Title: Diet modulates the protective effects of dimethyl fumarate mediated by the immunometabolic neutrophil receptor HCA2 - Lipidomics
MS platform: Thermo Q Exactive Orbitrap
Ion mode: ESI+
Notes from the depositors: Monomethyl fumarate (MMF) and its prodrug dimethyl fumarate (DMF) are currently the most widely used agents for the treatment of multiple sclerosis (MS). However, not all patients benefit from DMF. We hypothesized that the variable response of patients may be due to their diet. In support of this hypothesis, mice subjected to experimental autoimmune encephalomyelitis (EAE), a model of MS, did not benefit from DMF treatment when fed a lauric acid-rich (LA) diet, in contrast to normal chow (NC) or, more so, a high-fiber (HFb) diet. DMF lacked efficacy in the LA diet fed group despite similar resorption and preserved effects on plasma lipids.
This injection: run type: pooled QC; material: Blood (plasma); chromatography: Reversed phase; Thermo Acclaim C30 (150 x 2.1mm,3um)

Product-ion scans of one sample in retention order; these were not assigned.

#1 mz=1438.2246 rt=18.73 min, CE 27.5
744.6219 = 1.000
743.6188 = 0.977
718.6068 = 0.513
717.6027 = 0.489
543.4399 = 0.179
461.3609 = 0.169
521.4584 = 0.134
439.3799 = 0.120
544.4421 = 0.096
522.4650 = 0.083
517.4252 = 0.082
495.4433 = 0.074
183.1745 = 0.066
462.3663 = 0.064
467.4099 = 0.057
440.3801 = 0.056
489.3914 = 0.055
518.4261 = 0.055
109.1018 = 0.041

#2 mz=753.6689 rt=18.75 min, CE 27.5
91.9489 = 1.000
184.0746 = 0.480
91.9551 = 0.472
346.8569 = 0.215
637.5020 = 0.189

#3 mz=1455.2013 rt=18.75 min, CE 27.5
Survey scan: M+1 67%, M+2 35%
218.4255 = 1.000
241.2987 = 0.979
243.3848 = 0.964
107.4743 = 0.893
136.8192 = 0.829

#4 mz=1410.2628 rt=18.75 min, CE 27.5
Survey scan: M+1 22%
496.4472 = 1.000
440.3835 = 0.708
468.4196 = 0.687
1122.1967 = 0.671
281.0003 = 0.646
484.8515 = 0.630
376.6762 = 0.603
303.6724 = 0.479
117.8354 = 0.459

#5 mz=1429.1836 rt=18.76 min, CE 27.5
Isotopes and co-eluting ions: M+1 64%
264.2340 = 1.000
572.8903 = 0.987
673.1339 = 0.958
400.2246 = 0.894
231.8160 = 0.894
411.7980 = 0.874
159.1411 = 0.835
198.8656 = 0.778
152.0660 = 0.777

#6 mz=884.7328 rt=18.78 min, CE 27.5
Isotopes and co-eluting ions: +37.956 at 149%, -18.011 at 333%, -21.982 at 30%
91.9499 = 1.000
601.5132 = 0.534
184.0740 = 0.495
95.0858 = 0.417
389.8653 = 0.286
112.9763 = 0.255
110.1471 = 0.246

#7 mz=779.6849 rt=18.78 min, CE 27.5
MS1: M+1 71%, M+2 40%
91.9530 = 1.000
91.9476 = 0.389
212.1702 = 0.365
748.6382 = 0.358
466.3087 = 0.353
641.1071 = 0.348
388.8869 = 0.321
58.0203 = 0.264

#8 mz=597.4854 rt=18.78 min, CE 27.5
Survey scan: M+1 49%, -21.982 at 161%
91.9514 = 1.000
67.0546 = 0.572
81.0703 = 0.555
576.5756 = 0.542
93.0701 = 0.527
109.1014 = 0.444
95.0859 = 0.415
93.9017 = 0.339

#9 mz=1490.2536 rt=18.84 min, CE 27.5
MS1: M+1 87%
769.6340 = 1.000
795.6466 = 0.518
743.6191 = 0.487
1426.3910 = 0.110
493.4332 = 0.096
1295.7814 = 0.093
1166.7542 = 0.093
272.7395 = 0.080
179.0844 = 0.074

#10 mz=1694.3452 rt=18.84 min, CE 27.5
947.7133 = 1.000
998.7289 = 0.432
997.7631 = 0.224
911.8686 = 0.196
775.0394 = 0.193
229.3773 = 0.183
203.5290 = 0.147
156.9641 = 0.116

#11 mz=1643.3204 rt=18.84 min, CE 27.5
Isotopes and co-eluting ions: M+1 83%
948.7175 = 1.000
947.7180 = 0.723
1578.8546 = 0.524
538.1097 = 0.450
453.7097 = 0.374
190.7532 = 0.332
278.5204 = 0.313
169.7759 = 0.283
125.0670 = 0.204

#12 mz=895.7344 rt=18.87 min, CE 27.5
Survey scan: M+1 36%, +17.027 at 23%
895.7267 = 1.000
91.9528 = 0.752
639.4919 = 0.235
172.8625 = 0.178
382.1802 = 0.168
136.8196 = 0.164
112.0070 = 0.162
301.3466 = 0.157
215.2232 = 0.157
268.9546 = 0.152
159.0213 = 0.149
62.0699 = 0.139

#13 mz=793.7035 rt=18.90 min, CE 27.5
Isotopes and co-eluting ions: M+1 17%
91.9488 = 1.000
91.9550 = 0.716
170.2187 = 0.344
368.8812 = 0.343
279.3486 = 0.334
236.0814 = 0.325
241.2266 = 0.281

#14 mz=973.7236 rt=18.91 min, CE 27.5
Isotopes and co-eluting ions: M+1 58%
973.7186 = 1.000
91.9496 = 0.351
158.9641 = 0.293
107.0351 = 0.271

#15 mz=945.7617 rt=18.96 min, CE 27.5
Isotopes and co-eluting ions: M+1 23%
91.9492 = 1.000
95.0854 = 0.345
81.0704 = 0.339
131.3301 = 0.256
84.7056 = 0.239
106.3770 = 0.226
90.1430 = 0.210
110.6866 = 0.204
66.2473 = 0.189

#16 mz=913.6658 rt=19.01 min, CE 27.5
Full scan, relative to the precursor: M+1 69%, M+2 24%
91.9537 = 1.000
91.9481 = 0.616
197.9556 = 0.433
509.0374 = 0.365
126.8973 = 0.353
75.8986 = 0.334
82.8671 = 0.320
104.8861 = 0.300

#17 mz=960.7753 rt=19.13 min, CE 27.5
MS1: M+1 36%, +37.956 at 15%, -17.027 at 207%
91.9535 = 1.000
650.5930 = 0.834
91.9489 = 0.740
153.0818 = 0.705
439.2139 = 0.686
456.5295 = 0.671
107.1143 = 0.654
318.0415 = 0.651
339.0301 = 0.650
233.1010 = 0.641
174.9015 = 0.603

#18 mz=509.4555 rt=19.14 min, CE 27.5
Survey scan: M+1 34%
57.0703 = 1.000
71.0858 = 0.843
95.0861 = 0.798
509.4526 = 0.674
81.0702 = 0.574
109.1020 = 0.428
85.1014 = 0.391
91.9497 = 0.387
322.2477 = 0.339
328.3871 = 0.308
93.9148 = 0.301
101.9385 = 0.285

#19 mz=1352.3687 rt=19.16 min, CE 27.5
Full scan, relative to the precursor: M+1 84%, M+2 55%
239.0953 = 1.000
299.0641 = 0.840
300.0620 = 0.707
638.2023 = 0.659
691.6686 = 0.601
993.8821 = 0.576
378.7128 = 0.556
779.4958 = 0.553
123.0542 = 0.544
184.8468 = 0.465
113.8768 = 0.430

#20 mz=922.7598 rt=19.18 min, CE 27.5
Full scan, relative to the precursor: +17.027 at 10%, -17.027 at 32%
91.9506 = 1.000
922.7691 = 0.958
450.6804 = 0.241
246.9502 = 0.216
318.7526 = 0.209
395.7272 = 0.199
95.0862 = 0.196
255.7700 = 0.193
345.9442 = 0.193
83.0985 = 0.165

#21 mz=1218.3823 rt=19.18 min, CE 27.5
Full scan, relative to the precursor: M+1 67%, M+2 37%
91.9504 = 1.000
239.0954 = 0.528
167.0561 = 0.472
748.2235 = 0.385
752.7003 = 0.328
516.2398 = 0.320
225.0443 = 0.293
108.9621 = 0.291
228.0656 = 0.259
270.8978 = 0.253

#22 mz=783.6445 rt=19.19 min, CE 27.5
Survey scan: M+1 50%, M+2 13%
184.0748 = 1.000
783.6467 = 0.976
91.9532 = 0.900
627.2184 = 0.381
185.0791 = 0.350
436.3225 = 0.350
109.0359 = 0.305
98.0210 = 0.301
90.0571 = 0.274

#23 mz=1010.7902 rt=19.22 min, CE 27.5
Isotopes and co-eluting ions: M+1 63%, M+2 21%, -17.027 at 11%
91.9512 = 1.000
467.2842 = 0.277
512.5223 = 0.255
573.7488 = 0.247
240.8121 = 0.237
364.0298 = 0.234
414.2929 = 0.232

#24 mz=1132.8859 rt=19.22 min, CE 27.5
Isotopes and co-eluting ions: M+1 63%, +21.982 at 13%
184.0741 = 1.000
91.9506 = 0.558
912.6621 = 0.128
612.4488 = 0.108
386.8022 = 0.105
90.0557 = 0.102
184.8800 = 0.099
792.9662 = 0.097

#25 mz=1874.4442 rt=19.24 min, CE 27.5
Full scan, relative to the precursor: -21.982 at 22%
973.7316 = 1.000
923.7133 = 0.743
974.7240 = 0.602
924.7126 = 0.347
1224.0957 = 0.287
557.8244 = 0.248
499.1149 = 0.242
199.2940 = 0.220
180.0297 = 0.154

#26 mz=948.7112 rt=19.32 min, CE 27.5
948.7130 = 1.000
91.9499 = 0.905
563.6940 = 0.311
259.0993 = 0.304
432.2034 = 0.299
381.0078 = 0.285
89.9987 = 0.260

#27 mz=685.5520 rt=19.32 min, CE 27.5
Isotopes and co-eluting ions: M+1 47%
317.2106 = 1.000
291.0681 = 0.583
91.9503 = 0.473
232.1168 = 0.452
224.0300 = 0.433
238.0039 = 0.427
147.8368 = 0.386
88.1205 = 0.337
50.9765 = 0.305

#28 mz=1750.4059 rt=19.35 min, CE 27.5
899.7090 = 1.000
873.6930 = 0.543
950.7333 = 0.501
927.1562 = 0.276
1420.7435 = 0.272
250.0141 = 0.247
1034.9120 = 0.246
319.0268 = 0.229
308.5546 = 0.228
277.1061 = 0.194
228.1251 = 0.175

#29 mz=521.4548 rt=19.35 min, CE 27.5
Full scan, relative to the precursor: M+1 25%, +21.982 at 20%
91.9525 = 1.000
521.4492 = 0.548
81.0700 = 0.528
85.1018 = 0.515
95.0858 = 0.490
93.0372 = 0.430
168.8760 = 0.381
391.2509 = 0.381
471.2831 = 0.354
97.9502 = 0.343
108.1250 = 0.328
57.0703 = 0.313
78.9913 = 0.289
64.9516 = 0.287

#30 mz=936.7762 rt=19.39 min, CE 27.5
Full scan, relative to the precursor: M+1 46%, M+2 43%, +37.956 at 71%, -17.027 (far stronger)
91.9503 = 1.000
199.9979 = 0.252
238.1084 = 0.246
502.3171 = 0.213
510.4904 = 0.209
526.7988 = 0.207
178.8760 = 0.207

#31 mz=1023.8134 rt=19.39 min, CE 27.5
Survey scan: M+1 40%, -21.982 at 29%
91.9496 = 1.000
636.7786 = 0.336
610.9099 = 0.307
276.8229 = 0.300
184.0743 = 0.270
101.9249 = 0.262
139.9758 = 0.262

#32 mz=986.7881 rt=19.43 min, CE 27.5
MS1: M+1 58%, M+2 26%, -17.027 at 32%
91.9499 = 1.000
502.8984 = 0.256
522.0022 = 0.241
458.1966 = 0.219
165.0014 = 0.217

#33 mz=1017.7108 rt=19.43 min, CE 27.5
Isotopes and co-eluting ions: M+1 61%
949.7290 = 1.000
645.4823 = 0.274
91.9533 = 0.251
327.2310 = 0.099
669.4870 = 0.098
337.2743 = 0.096
393.2136 = 0.075
437.4826 = 0.068
552.3557 = 0.063
352.2600 = 0.061
388.0157 = 0.060
108.0081 = 0.059
297.9948 = 0.057
116.0267 = 0.055

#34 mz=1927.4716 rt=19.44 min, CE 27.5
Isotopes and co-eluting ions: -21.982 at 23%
999.7457 = 1.000
949.7297 = 0.698
1000.7534 = 0.337
645.4875 = 0.285
669.4968 = 0.249
1658.5261 = 0.248
448.8654 = 0.187
479.8279 = 0.186
424.1746 = 0.183
413.5498 = 0.167
447.8813 = 0.161
370.1137 = 0.156
262.5814 = 0.154
194.7843 = 0.140
178.4863 = 0.109

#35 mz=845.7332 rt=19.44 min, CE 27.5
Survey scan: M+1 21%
91.9519 = 1.000
796.3362 = 0.255
546.4180 = 0.237
365.2982 = 0.224
109.1017 = 0.218
87.9391 = 0.213

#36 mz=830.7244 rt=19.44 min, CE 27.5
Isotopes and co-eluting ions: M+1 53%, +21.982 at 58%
91.9538 = 1.000
109.1016 = 0.550
91.9476 = 0.548
184.0736 = 0.542
95.0860 = 0.498
533.4543 = 0.478
280.1869 = 0.375
413.4061 = 0.366
81.0700 = 0.316
185.8738 = 0.302
80.8757 = 0.302
73.8847 = 0.259

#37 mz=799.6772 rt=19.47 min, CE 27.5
799.6701 = 1.000
91.9503 = 0.298
57.0704 = 0.250
287.2378 = 0.249
229.8533 = 0.235
71.0858 = 0.228
364.0391 = 0.223
97.1020 = 0.222
530.8497 = 0.217
85.1015 = 0.196

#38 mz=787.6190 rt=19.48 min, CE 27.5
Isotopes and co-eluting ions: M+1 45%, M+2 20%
184.0737 = 1.000
91.9517 = 0.270
746.6312 = 0.220
135.9569 = 0.131
675.2838 = 0.130
727.6661 = 0.128
565.6998 = 0.126
166.0155 = 0.108
210.1019 = 0.105

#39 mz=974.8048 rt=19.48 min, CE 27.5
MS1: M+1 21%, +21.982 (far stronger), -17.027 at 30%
91.9486 = 1.000
646.4935 = 0.581
91.9545 = 0.534
812.7306 = 0.424
622.3421 = 0.421
317.7258 = 0.397
765.7307 = 0.380
293.9132 = 0.360
95.8991 = 0.352
78.1039 = 0.339
75.0779 = 0.313

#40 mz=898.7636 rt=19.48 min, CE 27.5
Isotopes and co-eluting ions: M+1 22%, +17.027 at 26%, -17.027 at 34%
91.9497 = 1.000
779.5883 = 0.863
69.0701 = 0.850
507.7918 = 0.842
81.0701 = 0.802
422.1541 = 0.781
873.1776 = 0.750
146.0384 = 0.707
95.0862 = 0.692
96.8761 = 0.661

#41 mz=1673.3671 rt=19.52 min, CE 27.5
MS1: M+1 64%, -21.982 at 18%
949.7291 = 1.000
950.7313 = 0.905
645.4869 = 0.313
669.4913 = 0.119
623.5072 = 0.098
923.7142 = 0.093
646.4938 = 0.088
924.7131 = 0.075
670.4967 = 0.058
950.9194 = 0.056
337.2752 = 0.047
745.6396 = 0.046
1227.6396 = 0.041

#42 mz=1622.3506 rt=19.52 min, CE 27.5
899.7140 = 1.000
900.7169 = 0.937
874.6969 = 0.330
873.6974 = 0.283
645.4894 = 0.113
595.4728 = 0.102
619.4775 = 0.086
646.4947 = 0.085
745.6348 = 0.080
573.4903 = 0.069
900.8828 = 0.058

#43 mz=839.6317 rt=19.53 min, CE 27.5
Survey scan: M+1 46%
771.6494 = 1.000
91.9498 = 0.240
571.4715 = 0.104
672.5382 = 0.082
480.9575 = 0.081
467.4093 = 0.080
561.6801 = 0.075
370.7644 = 0.074
581.1425 = 0.074
772.7509 = 0.073
434.1695 = 0.066
118.8598 = 0.064
60.0795 = 0.052

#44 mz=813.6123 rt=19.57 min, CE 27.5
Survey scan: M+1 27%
745.6348 = 1.000
184.0746 = 0.400
91.9500 = 0.195
523.4730 = 0.162
517.4256 = 0.156
489.3911 = 0.139
545.4550 = 0.093
90.9768 = 0.088
500.2524 = 0.070
301.2971 = 0.069
109.1289 = 0.062
121.8467 = 0.059
164.2064 = 0.057
706.1893 = 0.053
125.9405 = 0.053

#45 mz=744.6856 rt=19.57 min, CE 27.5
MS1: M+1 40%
95.0860 = 1.000
57.0704 = 0.856
71.0858 = 0.836
91.9494 = 0.735
527.4850 = 0.688
109.1019 = 0.645
469.4157 = 0.644
81.0701 = 0.638
497.4461 = 0.618
499.4581 = 0.599
470.4181 = 0.572
526.4842 = 0.566
498.4507 = 0.542
525.4763 = 0.494
85.1014 = 0.469
83.0855 = 0.439
96.0895 = 0.429
110.1050 = 0.426
651.3069 = 0.383
183.1749 = 0.357
58.0737 = 0.351
111.1177 = 0.322

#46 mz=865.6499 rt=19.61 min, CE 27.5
797.6602 = 1.000
91.9492 = 0.924
682.9180 = 0.372
508.2777 = 0.269
458.2000 = 0.268
306.2733 = 0.250

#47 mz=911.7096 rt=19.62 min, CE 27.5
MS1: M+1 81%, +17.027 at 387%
911.7039 = 1.000
91.9489 = 0.715
91.9551 = 0.417
561.4776 = 0.293
196.8219 = 0.265
372.3067 = 0.260
69.9685 = 0.215

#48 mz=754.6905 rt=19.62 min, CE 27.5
91.9494 = 1.000
91.9554 = 0.509
184.0738 = 0.371
95.0860 = 0.269

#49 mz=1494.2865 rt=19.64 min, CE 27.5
771.6494 = 1.000
745.6328 = 0.567
489.3891 = 0.118
467.4089 = 0.113
549.4871 = 0.079
545.4582 = 0.062
517.4222 = 0.052
571.4669 = 0.050
521.4590 = 0.049
543.4370 = 0.042

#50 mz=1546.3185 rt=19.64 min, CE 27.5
824.6846 = 1.000
823.6821 = 0.958
797.6654 = 0.348
798.6676 = 0.340
771.6548 = 0.212
745.6365 = 0.188
746.6400 = 0.166
772.6551 = 0.163
543.4398 = 0.158
541.4222 = 0.141
521.4587 = 0.103
623.5042 = 0.095
519.4440 = 0.091
542.4274 = 0.076
544.4465 = 0.066
601.5258 = 0.056
495.4443 = 0.054
522.4598 = 0.046
597.4904 = 0.045
624.5077 = 0.041

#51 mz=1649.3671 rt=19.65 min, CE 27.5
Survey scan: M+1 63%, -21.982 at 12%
925.7283 = 1.000
926.7325 = 0.982
645.4860 = 0.250
621.4902 = 0.183
646.4911 = 0.147
622.4919 = 0.090
900.7205 = 0.088
623.5087 = 0.081
599.5056 = 0.078
600.5032 = 0.057
873.7028 = 0.053
337.2739 = 0.049
899.7125 = 0.046

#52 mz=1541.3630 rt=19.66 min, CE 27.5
521.4583 = 1.000
519.4435 = 0.807
495.4395 = 0.417
601.5198 = 0.405
523.4714 = 0.282
467.4091 = 0.228
547.4717 = 0.196
139.8903 = 0.187
604.5910 = 0.184
811.0416 = 0.174
350.9821 = 0.174
541.0198 = 0.172
398.5061 = 0.159
229.2337 = 0.146
142.6430 = 0.144

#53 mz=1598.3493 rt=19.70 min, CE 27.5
824.6870 = 1.000
823.6791 = 0.909
797.6650 = 0.784
798.6697 = 0.612
541.4258 = 0.193
850.7080 = 0.191
519.4448 = 0.153
875.7111 = 0.117
849.6990 = 0.111
876.7255 = 0.108
543.4439 = 0.106
521.4596 = 0.096
520.4425 = 0.081
623.5066 = 0.071
312.1567 = 0.069
417.4438 = 0.065
282.5666 = 0.062
191.7568 = 0.053
209.5742 = 0.050
174.5742 = 0.047

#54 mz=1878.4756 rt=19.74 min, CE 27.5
975.7444 = 1.000
925.7272 = 0.559
976.7464 = 0.405
645.4871 = 0.316
926.7366 = 0.292
647.5074 = 0.225
671.5076 = 0.135
621.4887 = 0.096
1154.1284 = 0.091
646.5020 = 0.088
1300.9015 = 0.087
1689.8530 = 0.083
424.1380 = 0.075
599.5101 = 0.073
308.1217 = 0.060
217.7383 = 0.060
232.3789 = 0.055
194.8466 = 0.053
173.4238 = 0.049
174.2454 = 0.044

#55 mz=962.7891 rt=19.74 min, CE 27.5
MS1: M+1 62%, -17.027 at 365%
91.9502 = 1.000
91.9555 = 0.365
588.0630 = 0.327
403.2370 = 0.252
141.1740 = 0.205

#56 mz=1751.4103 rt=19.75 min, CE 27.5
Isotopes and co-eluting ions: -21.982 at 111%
975.7471 = 1.000
976.7438 = 0.840
1097.3101 = 0.227
672.4974 = 0.224
671.5084 = 0.222
1042.8768 = 0.199
281.8682 = 0.166
124.7004 = 0.113
149.0777 = 0.105
146.0798 = 0.097

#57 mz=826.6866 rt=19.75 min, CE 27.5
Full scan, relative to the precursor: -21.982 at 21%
826.6967 = 1.000
91.9534 = 0.721
669.8939 = 0.223
204.9799 = 0.219
166.9209 = 0.205
165.8755 = 0.196
301.3715 = 0.192

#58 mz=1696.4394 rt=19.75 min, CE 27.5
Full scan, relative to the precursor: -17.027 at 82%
766.8306 = 1.000
229.2764 = 0.659
133.7283 = 0.590
132.0089 = 0.500

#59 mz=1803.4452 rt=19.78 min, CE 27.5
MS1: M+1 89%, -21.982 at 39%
975.7447 = 1.000
925.7285 = 0.720
976.7498 = 0.565
899.7139 = 0.550
926.7384 = 0.392
900.7243 = 0.323
950.7404 = 0.298
949.7289 = 0.271
849.6986 = 0.251
671.5062 = 0.222
875.7120 = 0.207
647.5032 = 0.183
850.7022 = 0.181
672.5118 = 0.158
1171.9581 = 0.149
621.4840 = 0.133
623.5087 = 0.117
396.2118 = 0.103
388.0211 = 0.096
255.9668 = 0.094
471.9911 = 0.093
240.6230 = 0.083

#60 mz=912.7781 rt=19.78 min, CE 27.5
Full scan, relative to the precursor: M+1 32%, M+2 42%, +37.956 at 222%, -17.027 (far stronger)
91.9541 = 1.000
260.9968 = 0.404
220.8400 = 0.392
275.8323 = 0.352
85.0873 = 0.346

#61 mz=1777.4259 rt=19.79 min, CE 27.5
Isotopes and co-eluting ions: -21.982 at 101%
975.7396 = 1.000
949.7241 = 0.715
976.7502 = 0.705
899.7083 = 0.595
460.4501 = 0.332
671.5056 = 0.328
393.1958 = 0.309
210.3820 = 0.252
201.0535 = 0.223
181.9401 = 0.214
124.6788 = 0.184
135.7255 = 0.177

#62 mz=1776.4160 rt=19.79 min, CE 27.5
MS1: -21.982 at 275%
975.7481 = 1.000
899.7225 = 0.598
949.7309 = 0.474
1241.9882 = 0.418
362.0098 = 0.371
410.0840 = 0.366
492.2529 = 0.344
372.1714 = 0.344
495.1774 = 0.321
420.3745 = 0.320
189.4886 = 0.259
167.0906 = 0.248
129.3901 = 0.206

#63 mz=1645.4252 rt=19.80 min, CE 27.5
854.0982 = 1.000
818.8134 = 0.995
540.4890 = 0.899
237.0135 = 0.772
209.9131 = 0.697
164.0751 = 0.600
244.1967 = 0.600
